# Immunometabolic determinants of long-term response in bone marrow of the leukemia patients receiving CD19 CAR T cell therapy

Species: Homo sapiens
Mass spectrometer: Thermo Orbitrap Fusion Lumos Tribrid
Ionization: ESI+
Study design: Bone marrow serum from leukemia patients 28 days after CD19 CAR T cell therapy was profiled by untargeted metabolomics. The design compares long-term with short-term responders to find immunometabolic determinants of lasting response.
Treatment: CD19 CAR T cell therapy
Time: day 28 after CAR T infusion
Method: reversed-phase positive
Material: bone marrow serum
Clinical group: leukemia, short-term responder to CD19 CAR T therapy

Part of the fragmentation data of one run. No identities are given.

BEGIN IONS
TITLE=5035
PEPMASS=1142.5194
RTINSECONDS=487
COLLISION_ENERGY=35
120.0803 236
136.0752 194
178.2884 999
288.1548 944
574.2831 211
1136.2485 182
1137.5886 217
1138.5114 185
1139.5265 280
1140.9078 264
END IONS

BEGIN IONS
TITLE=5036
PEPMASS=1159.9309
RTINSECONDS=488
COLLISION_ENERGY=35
120.0803 280
147.0760 267
178.2872 872
248.1235 312
416.2133 999
702.3406 325
1154.6617 248
1155.6587 279
1158.3196 205
1159.9138 347
END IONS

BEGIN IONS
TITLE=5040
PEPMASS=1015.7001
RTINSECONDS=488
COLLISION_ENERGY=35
120.0803 823
136.0751 710
178.2846 999
178.2945 417
288.1549 850
416.2135 886
702.3407 372
995.4796 440
1008.7504 528
1011.3382 431
END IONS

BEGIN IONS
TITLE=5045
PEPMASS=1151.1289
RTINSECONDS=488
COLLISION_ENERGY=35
120.0803 304
136.0753 296
178.2898 999
248.1236 210
270.1442 230
288.1550 574
416.2135 608
1146.1508 248
1147.1888 386
1147.9686 215
END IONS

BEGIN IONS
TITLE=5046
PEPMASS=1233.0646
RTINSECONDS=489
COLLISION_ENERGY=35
147.0760 262
178.2917 543
248.1234 246
288.1552 620
416.2134 999
702.3405 235
1227.9977 251
1230.2787 296
1231.0366 275
1233.0520 598
END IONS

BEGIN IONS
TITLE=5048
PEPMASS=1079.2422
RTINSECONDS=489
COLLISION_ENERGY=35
120.0804 547
136.0753 380
147.0759 252
178.2871 999
248.1235 260
288.1550 654
416.2133 812
1074.1750 363
1075.2560 284
1076.3638 329
END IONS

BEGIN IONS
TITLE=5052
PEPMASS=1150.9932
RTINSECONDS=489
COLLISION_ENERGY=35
120.0804 357
136.0753 345
178.2900 999
248.1235 239
270.1440 247
288.1548 763
416.2133 701
702.3407 239
1146.2050 297
1147.1477 255
END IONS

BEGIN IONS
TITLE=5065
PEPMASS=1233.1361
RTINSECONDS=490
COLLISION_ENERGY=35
120.0803 186
136.0753 184
178.2892 591
248.1235 238
270.1443 189
288.1550 646
416.2134 742
702.3403 191
1230.0155 183
1233.1395 999
END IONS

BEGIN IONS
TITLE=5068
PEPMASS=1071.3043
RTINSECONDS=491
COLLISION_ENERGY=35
120.0804 404
136.0753 324
149.6033 165
149.6137 202
149.6237 165
270.1447 158
288.1554 999
574.2831 228
1066.6493 195
1071.3132 699
END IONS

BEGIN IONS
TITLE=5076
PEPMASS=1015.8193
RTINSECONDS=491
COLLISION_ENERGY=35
120.0803 727
136.0752 663
178.2907 999
248.1235 365
288.1551 852
416.2132 861
702.3400 355
1011.6323 410
1013.2924 345
1013.4616 868
END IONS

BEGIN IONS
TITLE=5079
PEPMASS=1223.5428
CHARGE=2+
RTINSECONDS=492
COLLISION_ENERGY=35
120.0803 999
129.1018 685
136.0752 703
141.1018 262
169.0965 288
201.1228 175
270.1441 277
288.1550 941
1301.6726 200
1399.2659 193
END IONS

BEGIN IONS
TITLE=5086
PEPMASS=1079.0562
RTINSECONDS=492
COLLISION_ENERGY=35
120.0803 596
136.0751 528
149.6128 489
149.6230 342
248.1234 367
288.1550 907
416.2129 812
1072.3762 370
1074.0376 375
1079.0509 999
END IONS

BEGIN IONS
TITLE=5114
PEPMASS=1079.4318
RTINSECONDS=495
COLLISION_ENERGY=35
120.0804 727
136.0753 640
149.6045 521
149.6147 680
149.6249 469
270.1442 400
288.1552 999
416.2131 882
702.3410 506
1069.0175 492
END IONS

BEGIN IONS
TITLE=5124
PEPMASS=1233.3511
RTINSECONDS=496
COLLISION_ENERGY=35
120.0804 306
136.0752 323
147.0759 296
248.1236 379
270.1443 322
288.1551 806
416.2133 999
417.2165 268
702.3401 255
1230.3013 381
END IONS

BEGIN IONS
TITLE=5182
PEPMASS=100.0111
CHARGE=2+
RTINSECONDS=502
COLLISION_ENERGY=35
43.0177 999
44.0129 390
55.0177 202
55.0540 630
56.0493 330
58.0285 573
58.0650 218
72.0441 222
83.0125 196
178.2880 407
END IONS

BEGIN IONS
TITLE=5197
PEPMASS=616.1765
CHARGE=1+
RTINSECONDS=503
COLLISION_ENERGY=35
89.0593 25
497.1422 20
498.1491 397
557.1620 654
616.1756 999
END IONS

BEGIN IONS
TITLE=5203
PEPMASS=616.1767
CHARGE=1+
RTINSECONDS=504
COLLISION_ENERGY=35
89.0597 88
96.9159 67
103.0095 78
128.0970 70
250.8250 68
295.6793 71
498.1488 115
499.1523 643
557.1636 98
558.1649 999
END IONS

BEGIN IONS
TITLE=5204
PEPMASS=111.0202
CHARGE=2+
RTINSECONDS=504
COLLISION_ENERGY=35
42.0337 206
43.0177 84
75.9351 81
79.4976 141
88.0040 91
88.5029 999
97.5082 51
100.0108 192
116.9616 462
134.9720 50
END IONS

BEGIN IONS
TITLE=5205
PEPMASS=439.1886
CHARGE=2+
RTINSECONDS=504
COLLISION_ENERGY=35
127.0349 269
188.5916 83
273.6190 63
308.1354 403
308.6370 136
342.1664 525
342.6678 237
351.1717 999
351.6732 387
439.1938 96
END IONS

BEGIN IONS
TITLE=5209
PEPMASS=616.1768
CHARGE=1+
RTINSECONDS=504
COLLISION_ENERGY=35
81.0044 867
161.1400 806
211.1920 840
283.1885 836
420.2554 812
499.1541 903
501.0755 805
537.6647 925
564.9182 999
602.3637 979
END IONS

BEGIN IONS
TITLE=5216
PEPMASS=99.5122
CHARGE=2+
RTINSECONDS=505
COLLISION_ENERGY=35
41.0385 275
43.0177 999
44.0129 548
55.0176 400
55.0540 688
55.0554 225
56.0493 413
58.0285 639
72.0441 516
72.0805 275
END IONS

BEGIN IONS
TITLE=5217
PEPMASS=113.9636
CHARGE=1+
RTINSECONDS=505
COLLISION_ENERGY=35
40.9871 77
41.0384 42
42.0337 143
43.0177 41
44.0493 48
58.9976 75
62.0235 94
71.0288 999
80.0341 216
82.0135 98
END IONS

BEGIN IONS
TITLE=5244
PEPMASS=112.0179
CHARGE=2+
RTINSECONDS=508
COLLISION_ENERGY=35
42.0337 171
75.9351 85
79.4976 92
88.5029 999
89.0016 43
89.0046 40
97.5082 84
100.0109 190
116.9616 478
134.9721 58
END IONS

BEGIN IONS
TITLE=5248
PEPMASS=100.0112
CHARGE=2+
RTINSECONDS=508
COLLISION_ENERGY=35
43.0177 999
44.0129 500
55.0176 437
55.0540 709
56.0492 478
58.0285 485
58.0649 299
72.0440 362
72.0805 251
83.0126 262
END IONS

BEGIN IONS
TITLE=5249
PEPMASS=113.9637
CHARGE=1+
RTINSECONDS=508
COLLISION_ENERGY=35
40.9871 70
41.0384 37
42.0337 142
44.0493 45
58.9976 65
62.0236 98
71.0288 999
80.0341 155
82.0135 92
100.0240 38
END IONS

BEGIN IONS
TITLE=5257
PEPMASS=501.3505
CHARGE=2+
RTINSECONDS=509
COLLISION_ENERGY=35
87.0438 156
89.0594 999
101.0594 138
103.0750 262
133.0856 530
147.1012 292
149.6070 113
149.6153 140
177.1119 105
191.1275 151
END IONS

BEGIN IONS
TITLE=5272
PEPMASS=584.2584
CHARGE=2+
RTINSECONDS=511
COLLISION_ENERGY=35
269.1282 13
297.1233 360
298.1265 259
299.1382 28
300.1422 20
524.2361 11
566.2466 16
584.2573 999
END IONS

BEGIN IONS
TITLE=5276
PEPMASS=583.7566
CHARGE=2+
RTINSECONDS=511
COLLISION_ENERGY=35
269.1284 35
297.1234 999
298.1268 190
299.1389 76
585.2607 38
END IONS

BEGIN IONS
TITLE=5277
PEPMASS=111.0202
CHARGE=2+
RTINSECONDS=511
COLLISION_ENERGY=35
42.0337 217
43.0177 67
75.9351 80
88.0040 59
88.5029 999
97.0092 53
97.5081 107
100.0108 222
116.9616 473
134.9721 79
END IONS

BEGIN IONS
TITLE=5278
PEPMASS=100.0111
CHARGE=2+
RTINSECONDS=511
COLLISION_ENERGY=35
43.0177 940
44.0129 635
55.0176 374
55.0540 913
56.0493 512
58.0285 999
58.0650 348
72.0442 418
83.0125 335
83.0852 433
END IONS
